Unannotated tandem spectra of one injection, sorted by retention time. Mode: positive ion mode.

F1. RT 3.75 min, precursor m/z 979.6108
- >60%: 337.2386
- 25-60%: 224.1477
- 5-25%: 225.1510 338.2423 437.3047 547.3818
- <5%: 196.1508 211.1260 324.2171 325.2235 339.2465 438.3081 548.3834 628.4117 660.4720

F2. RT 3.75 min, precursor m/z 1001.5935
- >60%: 337.2387
- 25-60%: 224.1482 1001.5940
- 5-25%: 338.2428 547.3836
- <5%: 196.1495 225.1517 274.1297 324.2200 434.2973 437.3070 548.3873 628.4119 660.4698 661.4761 851.5727

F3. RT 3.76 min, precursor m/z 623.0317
- >60%: 540.0045 623.0316
- 25-60%: 477.9854 558.0149
- 5-25%: 289.9305 331.9441 351.9513 393.9630 413.9710 415.9664 455.9823 457.9794 475.9895 541.0072
- <5%: 125.9653 269.9231 290.9149 291.9266 353.9461 373.9563 395.9601

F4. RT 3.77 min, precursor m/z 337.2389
- >60%: 224.1482
- 25-60%: 139.0874
- 5-25%: 93.0385 121.0748 196.1514 225.1537 256.2478
- <5%: 58.0296 69.0359 81.0364 95.0520 97.0342 107.0577 109.0717 131.0663 175.1000

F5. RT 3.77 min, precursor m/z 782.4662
- >60%: 324.2178 437.3068
- 25-60%: 211.1268 628.4067
- 5-25%: 126.0293 142.0619 196.1140 274.1305 325.2209 438.3102 629.4093
- <5%: 86.0655 98.0303 193.1141 195.1302 212.1297 275.1344 305.1747 326.2231 355.2623 439.3123 630.4163

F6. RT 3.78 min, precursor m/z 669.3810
- >60%: 142.0623 324.2178
- 25-60%: 114.0641 211.1258 220.0799 255.1555 515.3191
- 5-25%: 143.0650 154.1381 164.0848 192.0822 195.1302 196.1144 256.1590 274.1307 305.1735 325.2206 402.2319 403.2341 516.3217
- <5%: 289.1421 667.4058

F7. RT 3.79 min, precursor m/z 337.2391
- >60%: 224.1476
- 5-25%: 121.0738 139.0874 196.1505 225.1523
- <5%: 69.0361 81.0389 93.0400 95.0554 97.0345 111.0885 114.0630 140.0900 168.0804 226.1563 256.2499 337.2396

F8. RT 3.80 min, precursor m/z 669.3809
- >60%: 142.0622 324.2175
- 25-60%: 114.0639 211.1264 220.0795 515.3198
- 5-25%: 143.0651 154.1366 164.0849 192.0830 195.1300 196.1149 255.1555 274.1310 289.1426 305.1743 325.2207 402.2320 403.2351 516.3231
- <5%: 221.0830 256.1586

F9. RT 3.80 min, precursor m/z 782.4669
- >60%: 324.2182 437.3071
- 25-60%: 211.1267 628.4069
- 5-25%: 126.0293 142.0620 196.1148 274.1309 325.2207 438.3103 629.4099
- <5%: 86.0656 98.0305 195.1306 212.1294 305.1751 326.2253 355.2621 418.2638 439.3137 515.3203 630.4130

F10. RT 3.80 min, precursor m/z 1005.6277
- >60%: 337.2391
- 25-60%: 224.1479
- 5-25%: 225.1512 338.2421 547.3832
- <5%: 196.1502 324.2176 339.2449 437.3069 438.3106 548.3879 628.4059 660.4704 661.4752 851.5689 852.5719

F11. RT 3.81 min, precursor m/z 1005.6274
- >60%: 337.2389
- 25-60%: 224.1478
- 5-25%: 225.1512 338.2420 547.3834
- <5%: 196.1505 324.2186 339.2454 437.3068 548.3864 628.4070 660.4698 661.4734 851.5696 852.5729

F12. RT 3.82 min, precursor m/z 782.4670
- >60%: 324.2178 437.3068
- 25-60%: 211.1264
- 5-25%: 126.0290 142.0620 195.1296 196.1147 274.1320 325.2206 438.3096 628.4075 629.4125
- <5%: 86.0651 98.0304 212.1299 275.1338 305.1754 326.2249 355.2593 418.2633 439.3133 630.4166

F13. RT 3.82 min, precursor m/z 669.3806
- >60%: 142.0621 324.2177
- 25-60%: 114.0638 211.1266 220.0797 515.3196
- 5-25%: 143.0653 154.1365 164.0854 192.0828 195.1291 196.1144 255.1556 274.1307 289.1442 305.1739 325.2202 402.2321 516.3233 667.4030
- <5%: 403.2360 446.2587

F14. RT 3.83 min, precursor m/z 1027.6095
- >60%: 1027.6093
- <5%: 522.2869 522.7833

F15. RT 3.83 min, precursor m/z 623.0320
- >60%: 540.0041 623.0322
- 25-60%: 477.9852 558.0153
- 5-25%: 289.9317 331.9439 351.9503 393.9630 413.9707 415.9666 455.9821 475.9891 541.0072
- <5%: 353.9467 395.9601 457.9787

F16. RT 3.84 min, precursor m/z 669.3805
- >60%: 142.0621 324.2174
- 25-60%: 114.0637 220.0793 515.3196
- 5-25%: 143.0654 154.1357 164.0850 192.0831 195.1304 196.1146 211.1262 255.1553 274.1300 289.1434 305.1738 325.2209 402.2320 516.3220 667.4031
- <5%: 221.0832 403.2340

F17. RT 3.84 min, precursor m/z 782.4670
- >60%: 324.2178 437.3063
- 25-60%: 211.1260
- 5-25%: 126.0291 142.0620 196.1144 274.1300 325.2209 438.3090 628.4074 629.4095
- <5%: 86.0656 98.0306 193.1131 195.1301 212.1288 305.1746 326.2247 355.2612 439.3141 515.3194 630.4119

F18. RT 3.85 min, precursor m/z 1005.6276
- >60%: 337.2388
- 25-60%: 224.1479
- 5-25%: 225.1510 338.2421 547.3832
- <5%: 196.1508 324.2180 339.2443 434.2960 437.3073 438.3094 548.3865 628.4053 660.4696 661.4741 851.5673 852.5737

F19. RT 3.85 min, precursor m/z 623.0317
- >60%: 540.0040 623.0321
- 25-60%: 477.9857 558.0155
- 5-25%: 289.9315 331.9442 351.9519 393.9643 413.9702 415.9657 455.9825 475.9896 541.0063
- <5%: 290.9150 395.9606 457.9791

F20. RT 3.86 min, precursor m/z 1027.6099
- >60%: 1027.6097
- <5%: 510.2357 522.2838 522.7891 538.2981 539.2934

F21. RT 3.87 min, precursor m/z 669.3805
- >60%: 142.0622 324.2173
- 25-60%: 114.0639 220.0796 515.3189
- 5-25%: 143.0660 154.1369 164.0845 192.0825 195.1305 196.1141 211.1260 255.1553 274.1306 289.1437 325.2212 402.2324 403.2330 516.3224 667.4056
- <5%: 115.0678 305.1733

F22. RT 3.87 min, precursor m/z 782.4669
- >60%: 324.2184 437.3061
- 25-60%: 211.1264 325.2216 438.3102 628.4059
- 5-25%: 98.0312 126.0290 142.0624 196.1133 212.1301 274.1310 629.4092
- <5%: 86.0655 195.1294 239.1233 275.1345 305.1763 326.2240 355.2574 439.3113 515.3206

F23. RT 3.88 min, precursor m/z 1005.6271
- >60%: 337.2387
- 25-60%: 224.1480
- 5-25%: 225.1513 338.2420 547.3833
- <5%: 196.1501 324.2177 339.2451 437.3062 438.3090 510.2374 512.2328 513.2363 548.3848 628.4052 660.4697 661.4735 851.5709

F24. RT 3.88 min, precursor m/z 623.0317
- >60%: 540.0037 623.0312
- 25-60%: 477.9854 558.0153
- 5-25%: 289.9305 331.9434 351.9502 393.9635 413.9708 415.9666 455.9825 475.9891 541.0059
- <5%: 125.9653 457.9796

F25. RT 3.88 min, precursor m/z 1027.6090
- >60%: 1027.6107
- <5%: 347.1936 510.2370 511.2357 512.2289 513.2314 522.7802 533.2061 535.3242 536.2202 536.3261 537.2382 537.3163 538.2496 538.2943 539.2157 539.3013 540.2849 541.2864

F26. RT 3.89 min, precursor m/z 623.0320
- >60%: 540.0039 623.0316
- 25-60%: 477.9850 558.0150
- 5-25%: 289.9304 331.9432 351.9508 393.9639 413.9702 415.9659 455.9824 457.9780 475.9902 541.0066
- <5%: 269.9237 287.9355 290.9149 333.9413 353.9473 373.9559 395.9601 478.9812

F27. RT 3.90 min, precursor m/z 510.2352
- >60%: 510.2341
- <5%: 105.0414 117.0417 119.0588 128.0374 131.0589 132.0254 135.0946 224.1480 225.1564 229.0835 231.1006 245.0827 261.0742 305.0829 311.2796 337.2393 387.1485 449.3500 507.2662 507.2960 508.3181

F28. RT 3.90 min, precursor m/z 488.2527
- >60%: 164.0851 224.1112
- 25-60%: 151.0521 193.0666
- 5-25%: 133.0395 161.0377 165.0883 194.0699 225.1146
- <5%: 105.0416 117.0416 131.0600 132.0548 135.0552 145.0771 149.0609 152.0564 162.0403 169.0765 488.2546

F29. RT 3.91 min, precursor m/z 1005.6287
- >60%: 337.2387
- 25-60%: 224.1481
- 5-25%: 225.1515 338.2430 510.2347 511.2339 512.2305 513.2355 547.3795
- <5%: 196.1514 324.2163 325.2191 437.3130 438.3048 514.2354 515.3124 519.2234 521.2172 628.4099 660.4709 661.4708 851.5729

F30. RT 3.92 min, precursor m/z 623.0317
- >60%: 540.0035 623.0317
- 25-60%: 477.9848 558.0151
- 5-25%: 289.9312 331.9438 351.9508 393.9639 413.9708 415.9662 455.9829 457.9787 475.9902 541.0056
- <5%: 125.9652 269.9228 290.9149 291.9261 329.9479 353.9475 373.9565 395.9584

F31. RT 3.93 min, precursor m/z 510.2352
- >60%: 510.2352
- <5%: 95.0554 117.0429 129.0457 133.0423 133.0741 139.0844 147.0192 155.0618 217.0787 219.0997 233.0804 235.0913 243.0616 245.0767 261.0821 263.0894 311.2798 345.1561 361.1518 507.3047 508.3100

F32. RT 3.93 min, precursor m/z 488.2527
- >60%: 164.0851 224.1111
- 25-60%: 151.0522 193.0667
- 5-25%: 133.0389 161.0379 165.0885 194.0692 225.1155
- <5%: 91.0242 105.0412 117.0420 119.0586 121.0391 131.0594 132.0566 134.0434 135.0555 145.0774 149.0608 152.0558 488.2534

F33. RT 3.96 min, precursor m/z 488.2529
- >60%: 164.0854 193.0669
- 25-60%: 151.0526 224.1109
- 5-25%: 133.0399 149.0590 161.0366 165.0877 194.0711 225.1149
- <5%: 91.0225 93.0416 105.0412 117.0430 119.0577 143.0627 145.0784 152.0549 370.2390 371.2475 428.2232 488.2559

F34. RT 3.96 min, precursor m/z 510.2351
- >60%: 510.2339
- 5-25%: 117.0428 119.0615 121.0750 131.0246 224.1491 229.0865 245.0798 295.1210 342.1267 507.3007 507.3568 508.3166
- <5%: 105.0407 118.0450 129.0446 133.0772 202.1049 207.1029 217.0844 263.0903 456.1857

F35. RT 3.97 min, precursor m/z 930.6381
- >60%: 224.1481
- 25-60%: 141.0668 193.1024 278.1445 304.1614 330.1782
- 5-25%: 167.0842 219.1216 225.1495 251.1496 277.1671 279.1476 305.1653 321.2078 324.1667 331.1812 356.1961 357.1988 382.2116 408.2324 448.3118 561.3993

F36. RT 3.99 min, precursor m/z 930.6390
- >60%: 224.1476
- 25-60%: 193.1026 278.1445 304.1612 330.1787
- 5-25%: 141.0666 167.0851 219.1198 225.1508 245.1390 277.1667 305.1658 321.2056 324.1688 331.1828 338.2334 356.1953 382.2134 408.2285 448.3116 561.3969
- <5%: 357.2015

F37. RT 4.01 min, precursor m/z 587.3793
- >60%: 142.0623
- 25-60%: 114.0637 134.0721 173.1112 255.1555 388.2531
- 5-25%: 115.0592 131.0594 143.0627 171.0567 205.1427 240.1185 244.1189 253.1809 275.1632 313.2042 352.2557 353.2086 389.2544 444.3053 558.0156 585.3122

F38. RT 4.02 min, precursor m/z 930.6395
- >60%: 224.1473
- 25-60%: 193.1026 278.1444 304.1625 330.1783 448.3122
- 5-25%: 141.0668 167.0850 196.1499 219.1206 225.1489 245.1400 279.1485 305.1637 321.2076 324.1660 356.1963 357.2004 382.2116 383.2196 408.2278 561.4018

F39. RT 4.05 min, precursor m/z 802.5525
- >60%: 280.1607 306.1778 332.1939
- 25-60%: 127.0496 153.0682 179.0860 358.2115
- 5-25%: 147.0584 173.0751 205.1039 281.1653 300.1684 307.1826 326.1827 333.1981 352.2022 359.2151 384.2271 410.2462 546.3366 578.3641 610.3886

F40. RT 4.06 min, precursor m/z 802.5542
- >60%: 280.1605 306.1776 332.1945
- 25-60%: 127.0490 153.0679 179.0864 358.2122
- 5-25%: 128.0528 173.0752 205.1040 231.1212 281.1640 300.1677 307.1819 326.1837 333.1989 359.2154 364.2214 384.2299 546.3407 578.3616 610.3910

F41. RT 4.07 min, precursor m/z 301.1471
- >60%: 117.0425 145.0399 223.0949
- 5-25%: 91.0234 103.0246 105.0391 115.0270 146.0441 153.0464 165.0474 167.0609 178.0538 180.0719 181.0437 194.0513 195.0977 205.0827 208.0722 224.0981
- <5%: 129.0430 166.0538 195.0620

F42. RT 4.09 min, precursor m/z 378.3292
- >60%: 95.0559 100.0827 109.0722 154.0986
- 25-60%: 83.0540 93.0396 121.0743 137.0705 155.0836 236.1865 238.2016 254.1976 378.3278
- 5-25%: 67.0205 81.0377 98.0671 107.0575 119.0585 135.0553 142.1354 252.1781 364.3493

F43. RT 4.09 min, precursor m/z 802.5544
- >60%: 280.1602 306.1771 332.1944
- 25-60%: 127.0495 153.0670 179.0853 358.2108
- 5-25%: 173.0764 205.1037 237.1329 281.1635 307.1809 326.1797 333.1964 359.2132 384.2276 416.2587 514.3102 546.3362 578.3639 610.3837 770.5305

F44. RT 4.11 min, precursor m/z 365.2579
- >60%: 365.2565
- 25-60%: 117.0426
- 5-25%: 95.0582 97.0701 100.0820 105.0423 115.0259 118.0483 119.0580 129.0432 131.0233 135.0932 363.1686 363.2264 363.3368
- <5%: 81.0381 123.0902 133.0767 137.1119 215.0670 218.0897 231.1023

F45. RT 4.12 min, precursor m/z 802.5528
- >60%: 280.1606 306.1776 332.1947
- 25-60%: 127.0493 153.0680 179.0857 358.2113
- 5-25%: 147.0570 173.0736 205.1039 237.1335 281.1642 300.1626 307.1836 326.1817 327.1858 333.1973 384.2266 418.3227 546.3341 578.3692 802.5512

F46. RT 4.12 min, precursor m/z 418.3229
- >60%: 288.1810
- 5-25%: 163.0734 176.0846 218.1350 289.1854 400.3115
- <5%: 105.0413 114.1016 120.0517 125.0684 162.0678 166.1345 178.0623 190.0975 195.0669 204.1200 232.1510 246.1661 302.1972 401.3172 416.3188 418.3253

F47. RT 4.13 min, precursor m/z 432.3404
- >60%: 432.3373
- 5-25%: 105.0409 311.2812
- <5%: 93.0424 100.0832 249.0756 312.2878 396.2095 400.3055 429.3030

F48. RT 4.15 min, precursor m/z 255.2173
- >60%: 93.0400 109.0729 121.0756
- 25-60%: 83.0523 88.0435 95.0558 96.0595 97.0731 103.0228 105.0397 107.0580 130.0978 131.0594 135.0924 149.1087 163.1251 219.1928

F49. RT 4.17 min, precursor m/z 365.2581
- >60%: 365.2574
- 25-60%: 117.0422
- 5-25%: 83.0542 105.0413 115.0272 119.0578 131.0246 133.0759 231.0993 363.1719
- <5%: 91.0241 95.0548 97.0711 109.0716 118.0459 133.0396 197.1128 216.0705 229.0830 233.1227 284.2819

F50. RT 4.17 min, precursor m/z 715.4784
- >60%: 142.0623 211.1262 324.2177
- 25-60%: 114.0642 534.3634
- 5-25%: 86.0645 143.0651 183.1275 190.0669 196.1151 212.1307 293.1743 325.2205 326.2310 372.2227 400.2591 437.3068 448.7914 449.2921 535.3654 670.4167 715.4794

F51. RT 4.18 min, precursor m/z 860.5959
- >60%: 280.1608 332.1949
- 25-60%: 127.0498 153.0681 179.0863 306.1764 358.2122
- 5-25%: 173.0741 185.0978 205.1026 231.1252 237.1336 263.1511 281.1640 300.1671 307.1801 326.1823 333.1968 359.2135 365.2573 384.2288 410.2452

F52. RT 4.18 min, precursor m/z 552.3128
- >60%: 552.3132
- 5-25%: 310.1528
- <5%: 93.0387 95.0223 117.0413 173.1124 195.0999 196.0740 224.1123 226.1639 265.1281 311.1559 351.1700 379.2023 424.2279 549.2308 549.2698 549.3536 550.2175 550.2548 550.3068 550.3467

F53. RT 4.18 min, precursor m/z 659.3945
- >60%: 173.1114
- 5-25%: 159.0966 174.1144 185.1129 209.1029 255.1964 256.2008 657.3694 659.3915
- <5%: 109.0373 117.0440 119.0588 131.0598 133.0747 135.0557 135.0907 147.0947 196.1161 226.1675 314.2714 656.3647 656.4074

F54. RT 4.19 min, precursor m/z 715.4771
- >60%: 142.0619 211.1264 324.2177
- 25-60%: 114.0639
- 5-25%: 86.0648 143.0639 168.0806 183.1298 190.0661 196.1153 212.1291 227.1601 325.2213 326.2322 372.2199 437.3072 448.7906 449.2899 534.3607 535.3626 670.4185 715.4796

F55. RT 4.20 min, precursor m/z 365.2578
- >60%: 365.2571
- 25-60%: 117.0432
- 5-25%: 91.0219 95.0556 103.0237 131.0251 363.1683
- <5%: 105.0412 119.0562 121.0737 131.0639 133.0396 143.0620 147.0910 169.0812 179.0740 231.1008 284.2825

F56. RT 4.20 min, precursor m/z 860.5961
- >60%: 280.1602 306.1776 332.1947
- 25-60%: 127.0493 153.0678 179.0863 358.2101 384.2282
- 5-25%: 147.0559 173.0756 185.0981 205.1046 231.1221 237.1326 263.1492 281.1626 300.1656 307.1793 326.1844 333.1975 359.2147 410.2423

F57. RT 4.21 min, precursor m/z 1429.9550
- >60%: 142.0617 647.4503 1429.9543
- 25-60%: 211.1259 324.2183 534.3639 648.4550
- 5-25%: 114.0635 212.1307 325.2210 372.2225 437.3068 535.3657 649.4595 760.5413 783.5048 784.5112 896.5803 993.6474 1106.7305 1219.8068 1220.8202

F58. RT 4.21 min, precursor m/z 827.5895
- >60%: 827.5895
- 5-25%: 224.1464
- <5%: 225.1526 337.2390 338.2437 400.3101 434.2951 435.2948 450.3269 563.4094 676.5029 825.3984 825.4761 825.5685

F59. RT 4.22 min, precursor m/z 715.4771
- >60%: 142.0618 211.1261 324.2176
- 25-60%: 114.0643 534.3635
- 5-25%: 143.0644 162.0697 190.0671 196.1141 212.1295 227.1605 293.1734 325.2216 326.2326 372.2211 400.2672 437.3062 448.7940 449.2943 535.3644 670.4135 715.4771

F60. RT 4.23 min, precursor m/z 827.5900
- >60%: 827.5901
- <5%: 224.1469 337.2372 400.3087 434.2974 435.2971 450.3249 825.4738 825.5752

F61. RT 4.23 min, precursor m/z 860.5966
- >60%: 127.0495 280.1607 306.1771 332.1942
- 25-60%: 153.0677 179.0855 205.1045 358.2102
- 5-25%: 173.0741 180.0889 185.0974 211.1136 237.1329 263.1511 281.1630 307.1839 326.1858 333.1965 359.2155 365.2565 384.2260 390.2407

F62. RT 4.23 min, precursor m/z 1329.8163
- >60%: 1329.8160
- <5%: 196.1155 682.3903 1081.6855 1297.7864

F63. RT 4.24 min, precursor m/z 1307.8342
- >60%: 196.1140
- 5-25%: 197.1158 294.1682 681.3933 1080.6755
- <5%: 169.1118 181.0760 211.1250 295.1737 485.2678 682.4045 693.4533 773.5215 787.4976 870.5772 888.5870 1079.6910 1081.6808 1112.7056 1258.7832 1275.7994 1276.8046

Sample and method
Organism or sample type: Moorena bouillonii
Acquired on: impact HD
Study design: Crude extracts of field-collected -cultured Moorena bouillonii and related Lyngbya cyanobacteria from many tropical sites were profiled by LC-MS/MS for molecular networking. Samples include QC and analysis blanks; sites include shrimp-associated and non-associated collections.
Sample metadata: material: cyanobacterial biomass; extract: dichloromethane-methanol (2:1); setting: Guam; latitude and longitude as deposited: 13.65 N, 144.85 E; shrimp association: nonshrimp
Project: Moorena bouillonii extracts
